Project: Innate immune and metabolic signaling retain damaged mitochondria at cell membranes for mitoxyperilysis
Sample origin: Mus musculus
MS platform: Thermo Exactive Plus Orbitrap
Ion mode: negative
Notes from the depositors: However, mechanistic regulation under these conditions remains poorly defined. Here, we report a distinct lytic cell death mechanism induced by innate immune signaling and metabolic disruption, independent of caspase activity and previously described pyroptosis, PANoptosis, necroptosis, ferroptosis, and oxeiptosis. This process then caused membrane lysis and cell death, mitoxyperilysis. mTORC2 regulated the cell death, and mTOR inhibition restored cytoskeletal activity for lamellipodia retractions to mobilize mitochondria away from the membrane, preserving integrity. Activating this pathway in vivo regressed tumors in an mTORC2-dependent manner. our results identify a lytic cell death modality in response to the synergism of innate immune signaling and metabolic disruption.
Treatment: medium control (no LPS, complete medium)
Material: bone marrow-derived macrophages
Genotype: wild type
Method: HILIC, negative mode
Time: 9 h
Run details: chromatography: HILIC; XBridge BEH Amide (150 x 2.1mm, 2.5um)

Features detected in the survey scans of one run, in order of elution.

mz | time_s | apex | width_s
92.9521 | 897 | 1.3e5 | 18
177.9057 | 897 | 5.9e4 | 11
646.5320 | 899 | 1.0e6 | 20
624.5426 | 899 | 6.0e5 | 18
823.4052 | 899 | 4.1e5 | 18
802.4146 | 899 | 2.2e5 | 20
615.5556 | 899 | 1.2e5 | 14
568.5798 | 902 | 3.7e5 | 20
92.9391 | 902 | 5.6e4 | 14
647.5305 | 904 | 1.3e6 | 18
735.4677 | 904 | 7.1e5 | 18
825.4021 | 904 | 5.4e5 | 18
824.4038 | 904 | 4.5e5 | 18
853.3846 | 904 | 3.9e5 | 18
836.4278 | 904 | 3.2e5 | 16
851.3878 | 904 | 2.9e5 | 16
821.4080 | 904 | 2.7e5 | 16
807.4465 | 904 | 2.6e5 | 16
788.4352 | 904 | 2.6e5 | 18
745.4928 | 904 | 2.5e5 | 16
791.4306 | 904 | 1.4e5 | 16
654.5197 | 904 | 9.4e4 | 16
92.9163 | 904 | 4.2e4 | 14
650.5261 | 906 | 1.2e6 | 20
824.4610 | 906 | 1.6e5 | 23
644.5351 | 906 | 1.2e5 | 16
867.4037 | 906 | 1.1e5 | 11
541.6365 | 906 | 8.7e4 | 14
645.5336 | 909 | 4.0e5 | 18
657.5555 | 909 | 2.8e5 | 16
513.6557 | 909 | 2.3e5 | 11
599.5960 | 909 | 2.2e5 | 9
572.6153 | 909 | 2.2e5 | 16
656.5564 | 909 | 1.1e5 | 11
474.7092 | 909 | 1.0e5 | 9
566.5828 | 911 | 1.4e6 | 20
659.5524 | 911 | 1.1e6 | 18
661.5498 | 911 | 1.0e6 | 18
390.7094 | 911 | 9.3e5 | 20
508.6232 | 911 | 8.8e5 | 20
631.5718 | 911 | 8.2e5 | 18
662.5482 | 911 | 8.1e5 | 18
689.5319 | 911 | 7.9e5 | 18
658.5542 | 911 | 7.6e5 | 18
690.5305 | 911 | 7.4e5 | 18
682.5023 | 911 | 6.4e5 | 18
630.5735 | 911 | 6.0e5 | 18
663.5467 | 911 | 5.9e5 | 14
601.5928 | 911 | 5.7e5 | 18
691.5289 | 911 | 5.7e5 | 18
629.5750 | 911 | 5.3e5 | 16
600.5944 | 911 | 4.2e5 | 16
603.5899 | 911 | 4.2e5 | 14
687.5351 | 911 | 4.2e5 | 18
837.4265 | 911 | 3.6e5 | 18
746.4912 | 911 | 3.5e5 | 18
92.9374 | 911 | 3.3e5 | 9
92.9189 | 911 | 2.5e5 | 18
777.4696 | 911 | 2.4e5 | 11
514.6545 | 911 | 2.3e5 | 16
510.6200 | 911 | 2.2e5 | 18
276.7890 | 911 | 2.1e5 | 20
94.9351 | 911 | 1.9e5 | 18
653.5216 | 911 | 1.9e5 | 9
94.9493 | 911 | 1.5e5 | 18
485.6747 | 911 | 1.5e5 | 7
660.5512 | 913 | 1.4e6 | 16
818.4704 | 913 | 1.3e6 | 16
276.8326 | 913 | 1.2e6 | 9
142.8937 | 913 | 1.1e6 | 11
182.8912 | 913 | 1.0e6 | 13
760.5124 | 913 | 9.5e5 | 9
156.8778 | 913 | 9.0e5 | 23
704.5496 | 913 | 8.4e5 | 9
280.8267 | 913 | 8.3e5 | 9
646.5896 | 913 | 8.2e5 | 9
125.8732 | 913 | 7.5e5 | 16
185.8867 | 913 | 6.5e5 | 11
674.5721 | 913 | 6.3e5 | 7
701.5538 | 913 | 6.3e5 | 7
762.5100 | 913 | 6.2e5 | 9
698.5585 | 913 | 5.8e5 | 11
127.8703 | 913 | 5.3e5 | 11
747.4899 | 913 | 5.2e5 | 18
336.7884 | 913 | 4.3e5 | 7
512.6594 | 913 | 4.0e5 | 9
878.4270 | 913 | 3.9e5 | 11
638.6018 | 913 | 3.9e5 | 9
604.5879 | 913 | 3.6e5 | 7
613.6164 | 913 | 3.5e5 | 9
183.8897 | 913 | 3.5e5 | 16
874.4329 | 913 | 2.8e5 | 7
817.4720 | 913 | 2.7e5 | 7
648.5870 | 913 | 2.5e5 | 11
166.9382 | 913 | 2.4e5 | 13
570.6198 | 913 | 2.3e5 | 9
730.5340 | 913 | 2.1e5 | 7
260.0232 | 913 | 1.8e5 | 13
668.6366 | 915 | 1.4e6 | 7
546.7265 | 915 | 1.3e6 | 7
494.7596 | 915 | 1.3e6 | 7
604.6859 | 915 | 1.1e6 | 7
206.9357 | 915 | 1.1e6 | 9
724.5998 | 915 | 1.0e6 | 7
612.6756 | 915 | 9.1e5 | 7
164.9412 | 915 | 7.3e5 | 7
136.8631 | 915 | 6.8e5 | 9
436.8011 | 915 | 5.9e5 | 7
554.7165 | 915 | 4.7e5 | 7
207.9341 | 915 | 4.6e5 | 11
218.8741 | 915 | 4.5e5 | 7
256.0594 | 915 | 4.5e5 | 9
220.8710 | 915 | 4.5e5 | 7
298.8366 | 915 | 3.1e5 | 7
148.9801 | 915 | 2.1e5 | 13
206.0024 | 918 | 8.0e5 | 13
104.9539 | 918 | 7.7e5 | 11
178.9252 | 918 | 7.0e5 | 13
146.9831 | 918 | 6.3e5 | 11
374.0444 | 918 | 5.5e5 | 7
207.9994 | 918 | 1.8e5 | 18
430.9692 | 920 | 1.4e6 | 11
512.9717 | 920 | 1.3e6 | 11
454.9404 | 920 | 1.1e6 | 16
806.9147 | 920 | 9.8e5 | 9
148.0439 | 920 | 9.2e5 | 16
372.9374 | 920 | 8.6e5 | 11
503.9463 | 920 | 8.2e5 | 7
476.0558 | 920 | 4.6e5 | 16
588.9406 | 920 | 4.4e5 | 9
432.9660 | 920 | 3.8e5 | 13
456.9377 | 920 | 3.5e5 | 11
374.9345 | 920 | 2.2e5 | 9
87.0086 | 920 | 2.1e5 | 16
209.0044 | 922 | 1.4e6 | 25
304.0341 | 922 | 1.1e6 | 9
125.8992 | 922 | 1.1e6 | 16
71.0135 | 922 | 9.7e5 | 11
134.8662 | 922 | 9.2e5 | 20
217.0299 | 922 | 8.3e5 | 20
136.8632 | 922 | 8.1e5 | 11
127.8974 | 922 | 6.3e5 | 16
842.9831 | 922 | 5.0e5 | 9
394.0532 | 922 | 5.0e5 | 16
558.0599 | 922 | 4.7e5 | 13
642.9922 | 922 | 3.6e5 | 18
249.9781 | 922 | 3.5e5 | 11
514.9691 | 922 | 3.4e5 | 11
482.9801 | 922 | 3.3e5 | 11
114.9363 | 922 | 2.1e5 | 7
724.9964 | 922 | 2.1e5 | 11
141.0412 | 922 | 1.3e5 | 16
179.0562 | 924 | 1.0e6 | 18
234.9759 | 924 | 7.5e5 | 16
560.9884 | 924 | 6.2e5 | 18
335.0338 | 924 | 5.5e5 | 20
143.9914 | 924 | 4.6e5 | 25
477.9870 | 924 | 4.3e5 | 14
843.9809 | 924 | 4.3e5 | 16
153.0171 | 924 | 4.2e5 | 13
815.0014 | 924 | 4.2e5 | 14
872.9607 | 924 | 4.1e5 | 9
883.9841 | 924 | 3.8e5 | 11
398.9821 | 924 | 3.8e5 | 9
236.9712 | 924 | 3.4e5 | 13
212.0904 | 924 | 3.0e5 | 11
562.9888 | 924 | 2.9e5 | 11
75.0084 | 924 | 2.7e5 | 16
663.0469 | 924 | 2.6e5 | 9
157.1234 | 924 | 2.6e5 | 27
644.9932 | 924 | 2.5e5 | 11
157.0120 | 924 | 2.2e5 | 9
143.0349 | 924 | 2.1e5 | 11
141.0380 | 924 | 9.3e4 | 14
141.0628 | 924 | 7.0e4 | 11
896.0058 | 927 | 6.0e5 | 14
826.0244 | 927 | 5.8e5 | 18
814.0019 | 927 | 4.7e5 | 14
499.0394 | 927 | 4.1e5 | 20
620.0250 | 927 | 3.9e5 | 29
855.5065 | 927 | 3.3e5 | 9
896.5065 | 927 | 2.9e5 | 11
640.0635 | 927 | 2.7e5 | 14
476.9894 | 927 | 2.5e5 | 14
283.2642 | 927 | 2.0e5 | 27
694.9986 | 927 | 1.9e5 | 14
316.9790 | 927 | 9.4e4 | 9
140.9961 | 927 | 8.2e4 | 18
141.0511 | 927 | 8.1e4 | 40
91.6324 | 929 | 9.3e5 | 22
581.0433 | 929 | 2.7e5 | 14
140.9996 | 929 | 2.5e5 | 18
155.0327 | 929 | 2.4e5 | 14
127.9966 | 929 | 2.2e5 | 16
144.0246 | 929 | 1.6e5 | 31
72.3213 | 929 | 8.9e4 | 9
80.9251 | 929 | 8.6e4 | 16
867.0269 | 931 | 8.8e5 | 14
217.1194 | 931 | 5.3e5 | 9
783.0296 | 931 | 4.9e5 | 20
187.1088 | 931 | 4.6e5 | 9
785.0223 | 931 | 3.9e5 | 14
417.0366 | 931 | 3.7e5 | 20
101.0608 | 931 | 2.3e5 | 27
390.0007 | 931 | 2.1e5 | 13
577.5504 | 931 | 6.5e4 | 11
502.0424 | 933 | 1.1e6 | 11
666.0500 | 933 | 7.8e5 | 11
748.0542 | 933 | 6.0e5 | 11
292.0336 | 933 | 5.3e5 | 11
881.0538 | 933 | 5.2e5 | 13
538.0417 | 933 | 4.1e5 | 18
830.0582 | 933 | 3.7e5 | 7
228.0853 | 933 | 3.6e5 | 7
422.0363 | 933 | 3.5e5 | 9
290.0329 | 933 | 3.2e5 | 11
504.0394 | 933 | 3.0e5 | 11
620.0471 | 933 | 2.9e5 | 11
62.1865 | 933 | 2.7e5 | 49
540.0377 | 933 | 2.7e5 | 11
130.0874 | 933 | 2.6e5 | 36
456.0396 | 933 | 2.4e5 | 13
430.0682 | 933 | 1.8e5 | 13
232.0124 | 933 | 1.7e5 | 13
65.0838 | 933 | 9.2e4 | 18
119.0503 | 933 | 8.7e4 | 20
129.0923 | 933 | 7.6e4 | 25
85.5946 | 933 | 7.1e4 | 14
305.1632 | 933 | 6.0e4 | 16
63.1686 | 933 | 5.8e4 | 11
420.0395 | 936 | 1.3e6 | 11
694.0696 | 936 | 1.1e6 | 18
202.0486 | 936 | 1.1e6 | 16
338.0365 | 936 | 1.1e6 | 11
176.0275 | 936 | 9.3e5 | 13
584.0461 | 936 | 8.5e5 | 11
776.0736 | 936 | 7.9e5 | 18
419.1389 | 936 | 7.7e5 | 7
508.0784 | 936 | 6.4e5 | 16
501.1414 | 936 | 6.0e5 | 9
374.0143 | 936 | 5.0e5 | 20
672.0860 | 936 | 4.8e5 | 16
590.0823 | 936 | 4.3e5 | 18
184.0593 | 936 | 3.8e5 | 11
340.0336 | 936 | 3.5e5 | 11
858.0773 | 936 | 3.5e5 | 18
413.0863 | 936 | 3.5e5 | 9
349.0916 | 936 | 3.3e5 | 9
135.0300 | 936 | 3.2e5 | 25
121.0295 | 936 | 2.8e5 | 22
256.0332 | 936 | 2.7e5 | 13
201.1246 | 936 | 2.2e5 | 13
836.0955 | 936 | 2.2e5 | 18
506.0158 | 936 | 2.2e5 | 9
374.0368 | 936 | 2.0e5 | 13
401.0414 | 936 | 1.9e5 | 13
424.0134 | 936 | 1.8e5 | 11
670.0238 | 936 | 1.7e5 | 16
755.0907 | 938 | 1.4e6 | 11
344.0728 | 938 | 1.2e6 | 16
426.0761 | 938 | 9.2e5 | 16
238.0251 | 938 | 5.7e5 | 13
595.0541 | 938 | 4.5e5 | 7
163.0403 | 938 | 3.7e5 | 11
754.0923 | 938 | 2.3e5 | 16
255.2328 | 938 | 2.3e5 | 22
320.0284 | 938 | 9.7e4 | 11
294.0293 | 938 | 9.2e4 | 11
755.9911 | 940 | 1.3e6 | 11
125.0043 | 940 | 1.0e6 | 9
593.9787 | 940 | 9.6e5 | 9
327.0632 | 940 | 7.9e5 | 9
837.9959 | 940 | 7.7e5 | 9
511.9747 | 940 | 7.5e5 | 9
429.9725 | 940 | 7.5e5 | 9
191.9949 | 940 | 7.3e5 | 9
602.0102 | 940 | 6.4e5 | 9
347.9691 | 940 | 6.1e5 | 9
675.9839 | 940 | 5.9e5 | 9
236.0209 | 940 | 5.1e5 | 9
520.0060 | 940 | 4.9e5 | 9
263.9689 | 940 | 4.8e5 | 9
684.0158 | 940 | 4.6e5 | 9
438.0041 | 940 | 4.2e5 | 9
766.0207 | 940 | 4.1e5 | 9
677.0610 | 940 | 4.0e5 | 7
208.9850 | 940 | 2.8e5 | 9
839.9928 | 940 | 2.7e5 | 9
163.0613 | 944 | 8.7e5 | 7
472.0365 | 944 | 5.0e5 | 52
147.9466 | 944 | 2.6e5 | 20
185.1119 | 944 | 2.5e5 | 16
141.0625 | 944 | 2.3e5 | 18
356.0285 | 944 | 2.0e5 | 9
565.0485 | 944 | 1.1e5 | 25
688.0802 | 947 | 1.2e6 | 11
296.1351 | 947 | 7.2e5 | 11
856.0074 | 947 | 4.7e5 | 27
456.0167 | 947 | 4.3e5 | 22
82.0032 | 947 | 3.3e5 | 29
308.0307 | 947 | 2.3e5 | 18
577.5503 | 947 | 1.3e5 | 23
770.0841 | 949 | 1.1e6 | 11
278.0620 | 949 | 7.4e5 | 14
852.0881 | 949 | 6.4e5 | 9
140.9985 | 949 | 4.4e5 | 11
838.5497 | 949 | 4.3e5 | 16
87.0450 | 949 | 2.8e5 | 9
114.0278 | 951 | 5.6e5 | 9
115.0401 | 951 | 3.1e5 | 16
269.0876 | 951 | 2.3e5 | 25
882.0555 | 951 | 1.9e5 | 11
97.0294 | 951 | 1.6e5 | 9
140.9705 | 951 | 1.6e5 | 49
140.9922 | 951 | 1.2e5 | 36
141.0403 | 951 | 1.2e5 | 23
868.5283 | 951 | 8.5e4 | 20
215.0099 | 951 | 8.1e4 | 45
66.9162 | 951 | 7.2e4 | 23
67.6220 | 951 | 7.1e4 | 25
63.1686 | 951 | 6.1e4 | 20
865.0331 | 953 | 3.9e5 | 25
827.0240 | 953 | 2.7e5 | 25
97.0269 | 953 | 2.0e5 | 18
140.0089 | 953 | 1.6e5 | 36
72.3213 | 953 | 1.1e5 | 23
140.9819 | 953 | 7.6e4 | 23
132.0383 | 953 | 7.5e4 | 14
838.0478 | 956 | 1.1e6 | 27
187.1090 | 956 | 8.8e5 | 11
554.0405 | 956 | 4.8e5 | 52
269.1116 | 956 | 3.4e5 | 9
868.0279 | 956 | 2.8e5 | 16
756.0437 | 956 | 2.0e5 | 25
225.0614 | 956 | 7.9e4 | 18
102.9568 | 956 | 4.9e4 | 11
702.0290 | 958 | 3.7e5 | 40
128.0046 | 958 | 1.8e5 | 9
129.0558 | 958 | 1.6e5 | 49
359.1195 | 960 | 7.0e5 | 20
82.0031 | 960 | 4.4e5 | 18
99.0064 | 960 | 3.9e5 | 23
897.5031 | 960 | 2.2e5 | 23
292.0106 | 960 | 1.6e5 | 16
141.0416 | 960 | 1.5e5 | 25
65.0839 | 960 | 1.5e5 | 27
691.1898 | 960 | 1.4e5 | 43
398.9819 | 960 | 7.3e4 | 16
115.0765 | 960 | 7.0e4 | 14
149.0456 | 962 | 1.4e6 | 14
835.0834 | 962 | 1.3e6 | 9
261.0589 | 962 | 1.3e6 | 14
671.0759 | 962 | 1.2e6 | 9
95.0138 | 962 | 1.0e6 | 23
367.0616 | 962 | 9.4e5 | 11
201.0381 | 962 | 8.7e5 | 20
589.0719 | 962 | 8.4e5 | 9
399.0260 | 962 | 7.8e5 | 9
317.0230 | 962 | 7.7e5 | 9
235.0200 | 962 | 6.6e5 | 11
345.0158 | 962 | 6.3e5 | 9
879.5506 | 962 | 6.2e5 | 31
73.0291 | 962 | 5.9e5 | 34
783.0294 | 962 | 5.1e5 | 29
83.0136 | 962 | 5.1e5 | 11
125.0244 | 962 | 4.8e5 | 20
481.0288 | 962 | 4.7e5 | 9
213.0377 | 962 | 4.2e5 | 9
563.0331 | 962 | 3.9e5 | 9
645.0369 | 962 | 3.9e5 | 11
217.1194 | 962 | 3.6e5 | 9
529.0501 | 962 | 3.5e5 | 9
507.0684 | 962 | 3.2e5 | 11
75.0084 | 962 | 3.0e5 | 23
427.0182 | 962 | 2.9e5 | 11
343.0622 | 962 | 2.7e5 | 9
243.0485 | 962 | 2.7e5 | 9
591.0253 | 962 | 2.6e5 | 14
263.0122 | 962 | 2.6e5 | 9
181.0096 | 962 | 2.5e5 | 9
819.0258 | 962 | 2.5e5 | 7
611.0554 | 962 | 2.2e5 | 7
253.0307 | 962 | 2.1e5 | 9
767.0351 | 962 | 1.9e5 | 7
325.0517 | 962 | 9.8e4 | 18
141.0351 | 965 | 5.4e5 | 14
140.9994 | 965 | 4.4e5 | 14
72.9928 | 965 | 3.8e5 | 13
173.0342 | 965 | 3.7e5 | 9
509.0213 | 965 | 3.4e5 | 9
785.0215 | 965 | 3.1e5 | 23
157.1234 | 965 | 2.7e5 | 20
143.9913 | 965 | 2.5e5 | 9
99.0452 | 965 | 2.2e5 | 7
581.0432 | 965 | 2.1e5 | 9
236.9712 | 965 | 1.4e5 | 9
505.7682 | 965 | 7.2e4 | 23
420.9400 | 967 | 1.1e6 | 22
584.9469 | 967 | 6.0e5 | 16
666.9510 | 967 | 4.8e5 | 25
